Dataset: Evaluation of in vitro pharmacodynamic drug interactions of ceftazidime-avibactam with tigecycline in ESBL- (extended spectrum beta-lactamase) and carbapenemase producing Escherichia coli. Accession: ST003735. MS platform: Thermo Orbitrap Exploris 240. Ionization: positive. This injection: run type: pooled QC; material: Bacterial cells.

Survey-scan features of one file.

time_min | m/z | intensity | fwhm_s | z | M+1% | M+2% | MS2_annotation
9.22 | 116.0705 | 3.7e7 | 11 | - | - | - |
9.22 | 265.1214 | 2.2e7 | 11 | 1 | 10 | 5 |
9.25 | 132.1017 | 1.3e7 | 11 | - | - | - | C6H14NO2+
9.28 | 230.1134 | 1.1e7 | 7 | 1 | 8 | - | C9H16N3O4+
9.31 | 122.0810 | 1.7e8 | 12 | - | - | - |
9.33 | 366.2133 | 2.6e7 | 10 | 1 | 17 | 2 |
9.34 | 120.0654 | 1.2e7 | 12 | - | - | - | C4H10NO3+
9.36 | 132.1017 | 1.3e7 | 7 | - | - | - |
9.36 | 366.1691 | 1.3e7 | 14 | 1 | 16 | 4 | C14H28N3O6S+
9.37 | 216.1341 | 4.0e7 | 9 | 1 | 9 | 1 | C9H18N3O3+
9.37 | 116.0704 | 3.6e7 | 8 | - | - | - |
9.37 | 387.2711 | 1.4e7 | 12 | 1 | 20 | 2 |
9.41 | 267.1085 | 3.7e7 | 9 | 1 | 11 | 1 |
9.42 | 166.0531 | 1.8e7 | 14 | 1 | 6 | 4 | C5H12NO3S+
9.44 | 286.1506 | 6.2e7 | 7 | 1 | 11 | 1 | C11H20N5O4+
9.44 | 116.0705 | 3.6e7 | 3 | - | - | - |
9.47 | 132.1017 | 1.3e7 | 5 | - | - | - | C6H14NO2+
9.47 | 451.2660 | 1.0e7 | 10 | 1 | 23 | 3 |
9.48 | 173.0919 | 6.3e7 | 11 | 1 | 7 | 1 | C7H13N2O3+
9.51 | 229.1181 | 2.2e7 | 6 | 1 | 10 | - | C10H17N2O4+
9.51 | 357.2494 | 1.0e7 | 9 | 1 | 18 | - |
9.51 | 247.1287 | 9.7e6 | 6 | 1 | 10 | - |
9.53 | 122.0810 | 9.8e7 | 12 | 1 | 4 | - |
9.59 | 116.0704 | 4.0e7 | 13 | - | - | - |
9.59 | 132.1017 | 1.5e7 | 15 | - | - | - | C6H14NO2+
9.67 | 279.1005 | 4.6e7 | 11 | 1 | 10 | 4 |
9.67 | 116.0705 | 3.3e7 | 6 | - | - | - |
9.68 | 122.0810 | 7.4e7 | 4 | 1 | 0 | - |
9.68 | 263.1057 | 5.0e7 | 9 | 1 | 10 | 4 | C10H19N2O4S+
9.68 | 227.6547 | 1.7e7 | 12 | 2 | 24 | - |
9.70 | 454.3019 | 5.4e7 | 10 | 1 | 24 | 3 | C22H40N5O5+
9.71 | 205.1181 | 1.4e7 | 9 | 1 | 7 | - |
9.73 | 122.0810 | 7.0e7 | 6 | - | - | - |
9.74 | 258.1446 | 1.1e8 | 7 | 1 | 11 | - | C11H20N3O4+
9.77 | 287.1169 | 3.0e7 | 7 | 1 | 10 | 5 | C11H19N4O3S+
9.79 | 370.2082 | 2.0e7 | 7 | 1 | 17 | 2 |
9.79 | 76.0392 | 1.3e7 | 6 | 1 | 3 | - |
9.81 | 387.2710 | 1.5e8 | 7 | 1 | 17 | 2 |
9.81 | 385.2554 | 7.6e7 | 7 | 1 | 17 | 1 | C17H33N6O4+
9.81 | 193.1314 | 2.7e7 | 7 | 2 | 19 | - |
9.81 | 340.1976 | 1.8e7 | 8 | 1 | 15 | 1 | C15H26N5O4+
9.81 | 398.2031 | 8.1e6 | 8 | 1 | 20 | 4 |
9.84 | 132.1017 | 1.4e7 | 9 | - | - | - | C6H14NO2+
9.88 | 116.0704 | 3.7e7 | 17 | - | - | - |
9.90 | 359.2650 | 1.7e7 | 12 | 1 | 20 | - |
9.90 | 348.1762 | 1.2e7 | 11 | 1 | 17 | 2 | C14H26N3O7+
9.91 | 286.1506 | 8.8e7 | 8 | 1 | 11 | 1 | C11H20N5O4+
9.96 | 371.2398 | 1.1e7 | 9 | 1 | 17 | 2 |
9.99 | 132.1017 | 1.5e7 | 9 | - | - | - |
9.99 | 166.0861 | 7.9e6 | 129 | - | - | - | C9H12NO2+
10.05 | 247.1285 | 2.0e8 | 6 | 1 | 11 | 1 | Val-Glu, C10H18N2O5 [M+H]+
10.13 | 255.1449 | 5.6e7 | 8 | 1 | 11 | - | C11H19N4O3+
10.16 | 106.0497 | 2.2e7 | 5 | 1 | 4 | - |
10.16 | 203.1025 | 1.4e7 | 7 | 1 | 9 | 1 |
10.18 | 357.2492 | 9.8e7 | 8 | 1 | 17 | 1 |
10.19 | 269.1605 | 2.8e8 | 15 | 1 | 13 | 1 |
10.19 | 116.0704 | 3.7e7 | 7 | - | - | - |
10.21 | 132.1017 | 1.4e7 | 11 | - | - | - |
10.21 | 244.1291 | 1.1e7 | 8 | 1 | 11 | - |
10.22 | 122.0810 | 5.5e7 | 12 | - | - | - |
10.28 | 311.1234 | 2.2e7 | 7 | 1 | 15 | 1 |
10.30 | 122.0810 | 5.1e7 | 4 | 1 | 0 | - |
10.30 | 116.0704 | 3.4e7 | 10 | - | - | - |
10.33 | 245.1130 | 2.8e8 | 8 | 1 | 10 | 1 |
10.33 | 258.1446 | 5.6e7 | 10 | 1 | 10 | 1 |
10.35 | 334.1605 | 8.9e6 | 8 | 1 | 14 | 2 |
10.36 | 398.2031 | 4.2e7 | 17 | 1 | 16 | - |
10.39 | 116.0704 | 3.5e7 | 4 | - | - | - |
10.39 | 340.1976 | 1.2e7 | 9 | 1 | 15 | - | C15H26N5O4+
10.41 | 122.0810 | 4.8e7 | 10 | - | - | - |
10.41 | 132.1017 | 1.4e7 | 10 | - | - | - |
10.42 | 322.1869 | 9.0e7 | 7 | 1 | 16 | 1 |
10.44 | 454.3020 | 1.0e7 | 24 | 1 | 24 | 4 | C22H40N5O5+
10.52 | 116.0705 | 3.2e7 | 4 | - | - | - |
10.55 | 326.1820 | 1.1e7 | 10 | 1 | 14 | 2 |
10.65 | 122.0810 | 4.7e7 | 12 | - | - | - |
10.65 | 116.0704 | 3.5e7 | 13 | - | - | - |
10.68 | 331.2336 | 1.5e7 | 16 | 1 | 15 | 2 |
10.68 | 186.1236 | 8.7e6 | 7 | - | - | - |
10.71 | 322.1869 | 8.7e7 | 10 | 1 | 15 | 1 |
10.73 | 288.2026 | 2.9e8 | 23 | 1 | 13 | - | C12H26N5O3+
10.76 | 437.2502 | 1.8e7 | 13 | 1 | 21 | 3 |
10.81 | 122.0810 | 4.6e7 | 7 | - | - | - |
10.81 | 116.0704 | 3.5e7 | 7 | - | - | - |
10.82 | 371.2396 | 7.3e7 | 8 | 1 | 16 | 1 |
10.82 | 186.1235 | 2.8e7 | 9 | 2 | 17 | - |
10.84 | 116.0704 | 3.0e7 | 3 | - | - | - |
10.85 | 373.2553 | 3.3e7 | 7 | 1 | 17 | 1 |
10.88 | 130.0496 | 7.3e7 | 3 | - | - | - |
10.88 | 84.0442 | 2.3e7 | 3 | - | - | - | C4H6NO+
10.88 | 102.0548 | 1.9e7 | 3 | - | - | - |
10.92 | 84.0442 | 3.7e7 | 3 | 1 | 5 | - | C4H6NO+
10.93 | 148.0602 | 5.0e8 | 7 | 1 | 5 | 1 | glutamic acid, C5H9NO4 [M+H]+
10.93 | 345.2240 | 7.7e6 | 7 | 1 | 17 | - | C14H29N6O4+
10.95 | 84.0442 | 3.3e7 | 6 | 1 | 5 | - | C4H6NO+
10.95 | 102.0548 | 2.8e7 | 6 | 1 | 4 | - |
10.96 | 132.1017 | 1.0e7 | 3 | - | - | - | C6H14NO2+
10.98 | 294.1807 | 9.6e7 | 9 | 1 | 15 | 1 | C15H24N3O3+
10.99 | 260.1965 | 4.0e8 | 6 | 1 | 13 | - | H-Lys-Leu-OH, C12H25N3O3 [M+H]+
11.01 | 287.1169 | 1.5e7 | 15 | 1 | 11 | 6 |
11.05 | 122.0810 | 3.3e7 | 7 | - | - | - |
11.05 | 345.2494 | 7.6e6 | 6 | 1 | 14 | - | C16H33N4O4+
11.12 | 116.0705 | 3.1e7 | 12 | - | - | - |
11.12 | 132.1018 | 1.3e7 | 14 | - | - | - | C6H14NO2+
11.13 | 122.0810 | 3.3e7 | 3 | - | - | - |
11.13 | 370.2083 | 1.1e7 | 8 | 1 | 17 | 2 |
11.15 | 122.0810 | 3.4e7 | 8 | - | - | - |
11.21 | 122.0811 | 3.1e7 | 6 | - | - | - |
11.24 | 288.2027 | 1.9e8 | 8 | 1 | 13 | 1 |
11.24 | 116.0705 | 3.1e7 | 4 | - | - | - |
11.27 | 132.1018 | 1.2e7 | 6 | - | - | - |
11.32 | 389.2504 | 1.8e7 | 9 | 1 | 17 | 2 | C16H33N6O5+
11.33 | 132.1017 | 1.2e7 | 9 | - | - | - |
11.36 | 361.2443 | 1.9e7 | 11 | 1 | 18 | 2 | C16H33N4O5+
11.41 | 219.0974 | 3.7e7 | 6 | 1 | 8 | 1 |
11.44 | 255.1450 | 4.7e7 | 9 | 1 | 10 | - |
11.49 | 132.1017 | 1.2e7 | 6 | - | - | - |
11.52 | 122.0810 | 3.6e7 | 14 | - | - | - |
11.56 | 260.1965 | 3.2e8 | 11 | 1 | 13 | - | C12H26N3O3+
11.56 | 122.0811 | 3.1e7 | 5 | - | - | - |
11.62 | 274.1870 | 8.9e6 | 7 | 1 | 12 | - |
11.64 | 116.0704 | 3.1e7 | 9 | - | - | - |
11.66 | 249.1078 | 2.0e8 | 7 | 1 | 10 | 1 |
11.66 | 317.2179 | 9.1e6 | 11 | 1 | 19 | 1 | C14H29N4O4+
11.66 | 423.2234 | 7.6e6 | 7 | 1 | 22 | 4 |
11.67 | 231.0973 | 1.3e7 | 7 | 1 | 9 | - | C9H15N2O5+
11.70 | 389.2503 | 1.8e7 | 7 | 1 | 16 | 2 |
11.72 | 319.1397 | 1.1e7 | 8 | 1 | 15 | - |
11.75 | 345.2240 | 5.3e7 | 6 | 1 | 13 | - | C14H29N6O4+
11.76 | 134.0446 | 3.6e7 | 4 | 1 | 8 | 1 | Aspartic acid, C4H7NO4 [M+H]+
11.76 | 88.0391 | 1.2e7 | 4 | 1 | 4 | - | C3H6NO2+
11.80 | 156.0765 | 1.9e8 | 5 | 1 | 5 | - |
11.80 | 110.0711 | 1.6e7 | 8 | - | - | - | C5H8N3+
11.80 | 451.2295 | 1.3e7 | 7 | 1 | 21 | 3 |
11.83 | 122.0810 | 2.5e7 | 6 | - | - | - |
11.86 | 157.0798 | 1.4e7 | 5 | - | - | - |
11.89 | 389.2390 | 3.8e7 | 7 | 1 | 17 | 2 |
11.92 | 156.0765 | 2.3e8 | 9 | - | - | - |
11.92 | 274.1870 | 1.6e8 | 8 | 1 | 11 | - | C11H24N5O3+
11.92 | 110.0711 | 1.8e7 | 10 | 1 | 6 | - | C5H8N3+
11.92 | 162.0966 | 9.1e6 | 13 | - | - | - |
11.93 | 253.1292 | 6.4e7 | 10 | 1 | 11 | 1 | C11H17N4O3+
11.93 | 417.2451 | 1.7e7 | 7 | 1 | 17 | 2 |
11.96 | 116.0704 | 2.8e7 | 7 | - | - | - |
12.01 | 122.0809 | 3.1e7 | 5 | - | - | - |
12.03 | 246.1808 | 3.2e8 | 7 | 1 | 12 | - | C11H24N3O3+
12.03 | 116.0704 | 3.0e7 | 6 | - | - | - |
12.03 | 132.1017 | 1.3e7 | 69 | - | - | - | C6H14NO2+
12.03 | 229.1544 | 8.5e6 | 11 | 1 | 13 | - |
12.04 | 266.1608 | 8.4e6 | 11 | 1 | 15 | 10 | C12H20N5O2+
12.07 | 288.2026 | 1.3e7 | 7 | 1 | 12 | - | C12H26N5O3+
12.07 | 437.2502 | 9.3e6 | 6 | 1 | 22 | 3 |
12.10 | 116.0704 | 2.8e7 | 3 | - | - | - |
12.10 | 278.1528 | 2.6e7 | 7 | 1 | 12 | 5 |
12.15 | 272.1713 | 1.8e7 | 6 | 1 | 12 | - | C11H22N5O3+
12.20 | 347.2284 | 8.2e6 | 8 | 1 | 18 | - | C15H31N4O5+
12.21 | 260.1965 | 1.9e7 | 6 | 1 | 12 | - | H-Lys-Leu-OH, C12H25N3O3 [M+H]+
12.29 | 274.1869 | 4.3e8 | 7 | 1 | 12 | - |
12.29 | 235.0921 | 5.5e7 | 6 | 1 | 8 | 1 |
12.29 | 122.0809 | 2.9e7 | 10 | - | - | - |
12.40 | 116.0704 | 2.8e7 | 6 | - | - | - |
12.43 | 244.1652 | 2.8e7 | 6 | 1 | 12 | - | C11H22N3O3+
12.44 | 266.1607 | 6.1e7 | 10 | 1 | 12 | 1 | C12H20N5O2+
12.44 | 277.1025 | 2.8e7 | 6 | 1 | 10 | 1 |
12.44 | 259.0921 | 2.0e7 | 6 | 1 | 9 | 1 | C10H15N2O6+
12.46 | 338.1817 | 3.9e7 | 6 | 1 | 15 | 1 |
12.47 | 122.0810 | 2.7e7 | 7 | - | - | - |
12.47 | 116.0704 | 2.7e7 | 11 | - | - | - |
12.49 | 272.1713 | 1.2e8 | 6 | 1 | 11 | - | C11H22N5O3+
12.49 | 257.1242 | 7.9e6 | 8 | 1 | 11 | - | C10H17N4O4+
12.50 | 136.5893 | 1.1e7 | 6 | - | - | - |
12.52 | 389.2390 | 3.7e7 | 7 | 1 | 16 | 2 |
12.56 | 246.1808 | 2.5e8 | 7 | 1 | 11 | - | C11H24N3O3+
12.61 | 116.0704 | 2.5e7 | 5 | - | - | - |
12.61 | 122.0810 | 2.3e7 | 6 | - | - | - |
12.64 | 306.0815 | 1.7e7 | 6 | 1 | 11 | 2 | C11H16NO9+
12.69 | 116.0704 | 2.7e7 | 8 | - | - | - |
12.70 | 213.1344 | 1.4e7 | 10 | 2 | 19 | - |
12.72 | 310.1757 | 3.2e7 | 6 | 1 | 16 | 1 |
12.75 | 122.0810 | 2.2e7 | 6 | - | - | - |
12.76 | 244.1652 | 2.4e8 | 7 | 1 | 12 | - |
12.78 | 263.0870 | 1.8e7 | 7 | 1 | 11 | 1 | C9H15N2O7+
12.80 | 116.0705 | 2.4e7 | 6 | - | - | - |
12.93 | 274.1871 | 9.4e6 | 5 | 1 | 10 | - |
13.00 | 175.1186 | 6.7e8 | 10 | 1 | 0 | - |
13.00 | 176.1219 | 4.4e7 | 7 | 1 | 2 | 1 |
13.00 | 181.1388 | 2.0e7 | 7 | - | - | - |
13.00 | 349.2302 | 1.5e7 | 6 | 1 | 13 | - | C12H29N8O4+
13.00 | 158.0922 | 1.0e7 | 6 | 1 | 6 | - | C6H12N3O2+
13.00 | 176.1157 | 9.0e6 | 6 | 1 | 7 | - |
13.03 | 175.1186 | 5.9e8 | 7 | 1 | 0 | - |
13.03 | 122.0810 | 2.3e7 | 6 | - | - | - |
13.04 | 338.1818 | 1.5e7 | 11 | 1 | 17 | - | C15H24N5O4+
13.04 | 333.2128 | 8.4e6 | 11 | 1 | 16 | - |
13.07 | 188.1755 | 2.3e7 | 6 | 1 | 10 | - | N8-Acetylspermidine, C9H21N3O [M+H]+
13.09 | 116.0704 | 2.7e7 | 5 | - | - | - |
13.09 | 122.0810 | 2.5e7 | 4 | - | - | - |
13.13 | 116.0704 | 2.6e7 | 5 | - | - | - |
13.13 | 246.1810 | 2.3e7 | 6 | 1 | 11 | - | C11H24N3O3+
13.15 | 122.0810 | 2.5e7 | 14 | - | - | - |
